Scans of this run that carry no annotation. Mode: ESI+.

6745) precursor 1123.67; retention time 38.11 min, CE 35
994.63:10
995.66:4
1065.60:100
1066.62:64
1067.70:20
1105.65:20
1106.70:17
1107.73:6

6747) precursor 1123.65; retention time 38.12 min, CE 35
994.61:7
995.64:4
1037.75:4
1065.66:100
1066.63:60
1067.62:19
1105.69:22
1106.69:16
1107.74:5

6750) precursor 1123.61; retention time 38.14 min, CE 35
994.58:7
995.63:5
1065.58:100
1066.62:64
1067.62:18
1095.60:5
1105.64:24
1106.61:17
1107.69:5

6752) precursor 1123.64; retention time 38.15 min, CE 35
994.59:8
995.58:5
1065.63:100
1066.63:57
1067.62:23
1105.71:23
1106.64:16
1107.82:6

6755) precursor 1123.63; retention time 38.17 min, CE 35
994.65:7
995.66:4
1065.60:100
1066.63:59
1067.71:16
1105.65:23
1106.72:15
1107.80:5

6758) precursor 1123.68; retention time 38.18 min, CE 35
994.53:6
995.57:4
1065.61:100
1066.60:66
1067.71:19
1105.61:23
1106.60:16

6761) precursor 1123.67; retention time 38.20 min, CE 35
994.47:7
995.60:4
1065.65:100
1066.63:61
1067.71:21
1095.63:5
1105.61:25
1106.64:17
1107.71:5

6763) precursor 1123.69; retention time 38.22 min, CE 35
994.59:8
995.57:4
1037.69:4
1065.65:100
1066.62:57
1067.61:19
1105.66:22
1106.64:14

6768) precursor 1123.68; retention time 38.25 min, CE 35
994.56:7
995.53:4
1065.60:100
1066.63:57
1067.70:22
1105.64:21
1106.65:17
1107.76:6

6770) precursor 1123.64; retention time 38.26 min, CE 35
994.62:7
995.61:4
1065.64:100
1066.65:58
1067.61:18
1095.67:4
1105.66:23
1106.71:14
1107.78:5

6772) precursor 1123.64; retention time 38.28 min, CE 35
994.54:9
995.63:5
1037.64:4
1065.62:100
1066.64:60
1067.71:21
1105.68:21
1106.68:15
1107.84:5

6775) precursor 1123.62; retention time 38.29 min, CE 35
994.55:6
1037.73:4
1065.57:100
1066.61:55
1067.68:22
1105.63:23
1106.65:14
1107.78:5

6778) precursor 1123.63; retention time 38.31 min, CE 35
994.63:7
995.66:4
1065.65:100
1066.66:60
1067.66:20
1105.64:24
1106.70:18
1107.82:4

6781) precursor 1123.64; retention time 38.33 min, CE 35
994.64:8
1065.59:100
1066.65:67
1067.66:23
1105.66:22
1106.70:17
1107.80:5

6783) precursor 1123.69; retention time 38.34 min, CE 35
994.56:9
995.58:5
1037.74:4
1065.70:100
1066.65:61
1067.65:19
1105.63:25
1106.69:15
1107.77:5

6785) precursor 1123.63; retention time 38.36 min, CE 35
994.60:7
995.66:4
1065.60:100
1066.60:56
1067.68:17
1105.60:22
1106.61:16
1107.65:4

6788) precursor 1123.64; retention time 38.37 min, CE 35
994.58:7
995.60:5
1037.63:4
1065.63:100
1066.64:62
1067.63:18
1105.61:22
1106.63:17
1107.75:5

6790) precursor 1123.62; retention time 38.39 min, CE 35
994.62:8
995.66:4
1065.65:100
1066.61:57
1067.63:19
1105.62:23
1106.65:14
1107.73:6

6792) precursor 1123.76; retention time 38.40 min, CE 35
994.63:7
995.60:4
1065.65:100
1066.63:60
1067.62:17
1105.68:22
1106.68:16
1107.79:5

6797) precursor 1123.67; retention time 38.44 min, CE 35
994.53:8
995.60:4
1065.62:100
1066.62:62
1067.63:20
1095.66:4
1105.66:24
1106.64:14
1107.66:6

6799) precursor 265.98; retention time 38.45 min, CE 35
249.04:100

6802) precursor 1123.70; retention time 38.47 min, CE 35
994.58:8
995.58:4
1065.64:100
1066.61:64
1067.69:20
1105.67:25
1106.64:14
1107.65:7

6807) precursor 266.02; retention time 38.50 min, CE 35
249.03:100

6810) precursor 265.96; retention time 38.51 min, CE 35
249.11:100

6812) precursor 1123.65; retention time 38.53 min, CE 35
994.58:8
995.54:5
1065.67:100
1066.64:63
1067.72:23
1105.67:21
1106.71:15
1107.79:4

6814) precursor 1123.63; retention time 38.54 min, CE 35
994.58:7
1065.65:100
1066.64:57
1067.63:17
1105.64:24
1106.66:13
1107.71:5

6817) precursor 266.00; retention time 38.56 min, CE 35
249.03:100

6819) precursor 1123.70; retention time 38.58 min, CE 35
994.56:7
995.59:5
1065.64:100
1066.64:65
1067.64:23
1105.66:23
1106.64:15
1107.62:6

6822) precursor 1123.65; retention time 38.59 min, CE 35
994.58:7
995.58:5
1065.64:100
1066.67:64
1067.75:23
1105.62:24
1106.67:16
1107.76:6

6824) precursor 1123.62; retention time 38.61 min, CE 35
994.60:9
995.58:5
1037.68:4
1065.62:100
1066.61:64
1067.67:19
1105.65:22
1106.66:16
1107.61:5

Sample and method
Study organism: Lotus japonicus
Mass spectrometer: LTQ-FT (Thermo Fisher Scientific)
Sample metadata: tissue: leaf; organism: Lotus japonicus; ecotype: B-129
Dataset: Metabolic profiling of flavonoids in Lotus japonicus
